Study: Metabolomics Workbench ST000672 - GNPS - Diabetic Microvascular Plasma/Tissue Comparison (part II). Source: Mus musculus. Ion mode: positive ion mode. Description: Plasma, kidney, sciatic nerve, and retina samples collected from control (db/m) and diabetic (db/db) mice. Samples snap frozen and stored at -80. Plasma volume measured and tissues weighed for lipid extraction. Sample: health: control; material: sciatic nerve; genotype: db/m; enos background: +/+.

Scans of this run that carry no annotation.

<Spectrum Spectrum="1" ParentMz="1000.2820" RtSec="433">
<mz_array>1000.286 965.249 728.543 503.102 446.120 445.113 431.092 429.089 373.096 372.098 371.101 357.066 356.071 355.068 343.002 341.038 341.019 281.048</mz_array>
<intensity_array>100 14 3 8 4 7 3 5 4 3 12 4 4 8 3 4 5 3</intensity_array>
</Spectrum>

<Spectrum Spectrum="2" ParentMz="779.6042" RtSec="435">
<mz_array>777.084 761.565 638.559 637.554 513.320 512.315 393.296 392.293 391.281 390.307 389.306 388.293 387.287</mz_array>
<intensity_array>2 4 100 7 3 2 9 10 15 55 33 21 20</intensity_array>
</Spectrum>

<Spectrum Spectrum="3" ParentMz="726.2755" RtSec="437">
<mz_array>709.545 585.537 585.520 420.312 390.279 388.263 339.287 337.271 307.234</mz_array>
<intensity_array>32 32 10 7 7 37 100 29 3</intensity_array>
</Spectrum>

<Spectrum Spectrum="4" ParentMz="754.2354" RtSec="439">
<mz_array>736.562 613.550 612.543 611.537 486.285 485.286 462.297 416.294 394.298 393.296 392.294 390.277 365.305 363.280 362.277 361.275 339.289 308.300</mz_array>
<intensity_array>11 100 14 4 4 6 6 40 17 41 29 11 20 32 60 40 63 3</intensity_array>
</Spectrum>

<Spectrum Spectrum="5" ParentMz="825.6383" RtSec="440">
<mz_array>808.665 807.653 806.653 790.654 684.588 663.612 645.600 644.598 629.606 628.602 627.589 626.587 615.590 265.272 264.269 263.257 262.254 184.074</mz_array>
<intensity_array>5 100 2 6 2 3 31 5 3 3 28 5 4 4 7 2 3 1</intensity_array>
</Spectrum>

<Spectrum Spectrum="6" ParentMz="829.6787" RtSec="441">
<mz_array>829.681 812.652 811.684 794.654 771.607 728.556 686.612 667.638 649.629 648.635 632.595 631.624 605.550 390.277 339.290 265.269 264.268 184.074</mz_array>
<intensity_array>100 5 34 5 2 24 3 8 13 3 2 5 25 3 5 2 4 10</intensity_array>
</Spectrum>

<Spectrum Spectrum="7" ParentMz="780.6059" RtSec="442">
<mz_array>762.560 639.571 638.554 637.563 618.586 602.584 600.571 512.305 394.301 393.297 392.291 391.317 389.296 388.292 387.287 356.295 295.318 262.253</mz_array>
<intensity_array>2 100 3 3 7 2 8 3 10 15 12 2 31 45 23 2 2 5</intensity_array>
</Spectrum>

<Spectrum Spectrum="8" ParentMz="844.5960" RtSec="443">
<mz_array>844.608 827.677 826.671 784.516 741.475 682.639 664.624 659.598 352.286 184.075</mz_array>
<intensity_array>70 3 1 12 2 2 1 100 1 4</intensity_array>
</Spectrum>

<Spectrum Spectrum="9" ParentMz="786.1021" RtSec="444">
<mz_array>768.634 767.645 624.589 623.622 622.624 606.581 605.606 604.602 590.587 588.574 576.572 264.270 252.269 250.252 185.076 184.074 125.000 86.098</mz_array>
<intensity_array>77 9 3 3 1 25 5 1 3 21 4 8 1 1 2 100 3 1</intensity_array>
</Spectrum>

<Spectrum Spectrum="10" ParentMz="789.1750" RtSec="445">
<mz_array>787.096 786.096 524.371 185.076 184.074 166.063 125.001 86.098</mz_array>
<intensity_array>4 3 2 12 100 1 6 3</intensity_array>
</Spectrum>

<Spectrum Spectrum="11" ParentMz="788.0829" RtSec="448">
<mz_array>786.100 605.552 524.371 504.347 184.074 125.001 86.098</mz_array>
<intensity_array>11 1 3 1 100 4 1</intensity_array>
</Spectrum>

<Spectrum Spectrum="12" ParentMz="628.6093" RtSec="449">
<mz_array>628.603 610.590 598.588 282.279 280.265 266.291 264.269 262.252 252.270 250.261</mz_array>
<intensity_array>100 9 3 5 3 1 22 22 2 2</intensity_array>
</Spectrum>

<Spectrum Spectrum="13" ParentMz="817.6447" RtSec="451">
<mz_array>817.646 800.662 782.650 730.572 638.608 632.568 620.598 602.588 590.588 356.353 339.287 282.280 264.269 186.077 185.078 184.074</mz_array>
<intensity_array>100 87 27 3 89 2 52 10 2 2 1 1 3 2 3 10</intensity_array>
</Spectrum>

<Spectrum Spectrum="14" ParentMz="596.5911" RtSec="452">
<mz_array>596.598 594.718 578.584 578.533 561.465 560.606 560.571 312.328 302.302 284.297 266.283 254.281</mz_array>
<intensity_array>95 3 100 1 4 2 3 6 2 14 6 1</intensity_array>
</Spectrum>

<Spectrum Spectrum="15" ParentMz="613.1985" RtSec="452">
<mz_array>578.514 577.511 358.069 357.067 356.071 355.070 340.291 339.285 338.280 315.281 314.277 313.270 283.048 282.055 268.000 267.003 222.086 221.085</mz_array>
<intensity_array>92 68 95 100 79 40 20 29 24 23 29 24 22 21 21 16 22 23</intensity_array>
</Spectrum>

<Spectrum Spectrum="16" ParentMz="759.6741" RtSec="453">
<mz_array>757.204 741.631 597.600 596.599 579.589 578.589 561.578 284.296 185.077 184.074 125.000</mz_array>
<intensity_array>2 5 63 11 45 7 2 2 3 100 2</intensity_array>
</Spectrum>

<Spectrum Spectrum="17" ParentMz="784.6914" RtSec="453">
<mz_array>766.652 622.613 604.603 603.590 602.586 586.592 340.359 302.306 284.296 282.279 266.284 265.273 264.268 262.254 184.074</mz_array>
<intensity_array>24 100 80 3 1 5 1 1 3 1 2 2 6 1 4</intensity_array>
</Spectrum>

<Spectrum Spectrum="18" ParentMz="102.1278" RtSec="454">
<mz_array>102.130 84.085 74.099 61.072 60.085 60.048 58.068</mz_array>
<intensity_array>100 1 2 1 30 62 2</intensity_array>
</Spectrum>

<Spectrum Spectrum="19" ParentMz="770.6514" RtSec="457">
<mz_array>752.637 750.244 629.554 608.617 608.595 590.587 574.595 572.583 560.587 504.343 326.342 282.278 264.269 252.268 250.254 236.236 184.074</mz_array>
<intensity_array>100 2 4 1 3 45 2 10 2 1 1 2 20 2 5 2 39</intensity_array>
</Spectrum>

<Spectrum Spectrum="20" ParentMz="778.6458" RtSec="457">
<mz_array>778.652 761.635 757.063 725.469 720.594 637.549 616.608 605.557 600.615 598.591 392.297 390.275 389.307 387.290 264.267 262.253 250.254 184.076</mz_array>
<intensity_array>100 1 1 1 2 4 3 1 2 6 6 2 1 10 8 3 2 3</intensity_array>
</Spectrum>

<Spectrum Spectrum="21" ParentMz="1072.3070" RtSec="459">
<mz_array>1072.304 1037.278 664.445 663.459 577.126 519.143 503.105 445.115 429.110 429.085 415.045 371.104 355.072 341.017 297.091 281.052 267.000 221.088</mz_array>
<intensity_array>100 11 2 1 2 2 8 6 1 6 2 13 18 6 1 3 1 1</intensity_array>
</Spectrum>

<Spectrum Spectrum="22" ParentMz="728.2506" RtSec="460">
<mz_array>726.230 710.608 710.544 587.542 462.292 392.305 392.287 390.278 339.290 338.212 337.288 305.280 292.300 121.100</mz_array>
<intensity_array>3 2 2 33 8 2 2 54 100 2 5 2 3 2</intensity_array>
</Spectrum>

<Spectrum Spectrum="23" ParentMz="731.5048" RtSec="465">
<mz_array>729.240 713.567 590.558 589.556 572.548 467.333 466.328 463.302 462.298 393.296 392.293 340.293 339.290 308.302 307.301 295.320 294.316 265.254</mz_array>
<intensity_array>5 16 81 10 3 4 3 14 12 86 84 94 100 12 10 8 9 5</intensity_array>
</Spectrum>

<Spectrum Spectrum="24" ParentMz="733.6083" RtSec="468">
<mz_array>715.568 592.573 591.567 590.559 464.305 463.303 395.303 394.299 393.296 392.291 342.300 341.297 340.294 339.291 309.303 308.299 295.318 184.073</mz_array>
<intensity_array>3 100 10 4 3 2 7 16 14 7 13 30 29 15 3 2 2 2</intensity_array>
</Spectrum>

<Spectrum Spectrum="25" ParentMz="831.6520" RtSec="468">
<mz_array>814.711 814.677 813.682 796.670 773.619 730.570 669.650 668.646 652.623 651.640 650.635 649.622 634.610 616.598 589.549 339.293 264.273 184.075</mz_array>
<intensity_array>11 68 48 100 26 68 29 15 27 26 12 11 58 25 11 23 13 42</intensity_array>
</Spectrum>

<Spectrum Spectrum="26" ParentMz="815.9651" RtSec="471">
<mz_array>813.085 797.677 635.617 617.609 264.270 186.078 185.077 184.073 125.000 86.098</mz_array>
<intensity_array>6 20 3 2 1 14 37 100 5 2</intensity_array>
</Spectrum>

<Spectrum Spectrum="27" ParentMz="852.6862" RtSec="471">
<mz_array>849.893 834.681 793.568 792.666 711.620 690.647 672.630 656.630 654.618 642.623 630.621 612.603 290.281 264.271 262.250 184.074</mz_array>
<intensity_array>3 100 8 2 8 3 31 5 29 3 6 4 3 8 3 40</intensity_array>
</Spectrum>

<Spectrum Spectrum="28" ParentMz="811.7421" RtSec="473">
<mz_array>793.673 792.671 791.140 649.633 648.628 631.621 630.619 615.627 613.611 612.608 601.611 283.284 282.280 265.273 264.269 262.254 252.269 184.074</mz_array>
<intensity_array>100 1 1 9 2 51 12 4 20 4 3 2 3 10 14 2 2 2</intensity_array>
</Spectrum>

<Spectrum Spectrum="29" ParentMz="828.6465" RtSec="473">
<mz_array>811.685 810.675 793.673 768.525 666.640 648.629 647.616 631.623 630.617 629.606 284.296 264.270 184.074</mz_array>
<intensity_array>6 20 10 2 100 65 1 3 9 1 2 2 13</intensity_array>
</Spectrum>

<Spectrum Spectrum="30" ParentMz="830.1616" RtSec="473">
<mz_array>830.154 813.698 812.688 811.679 794.682 772.623 687.632 668.646 667.640 666.643 651.654 650.637 649.631 648.627 632.638 631.626 185.079 184.074</mz_array>
<intensity_array>6 3 11 9 5 13 4 30 100 18 3 28 74 17 5 6 3 16</intensity_array>
</Spectrum>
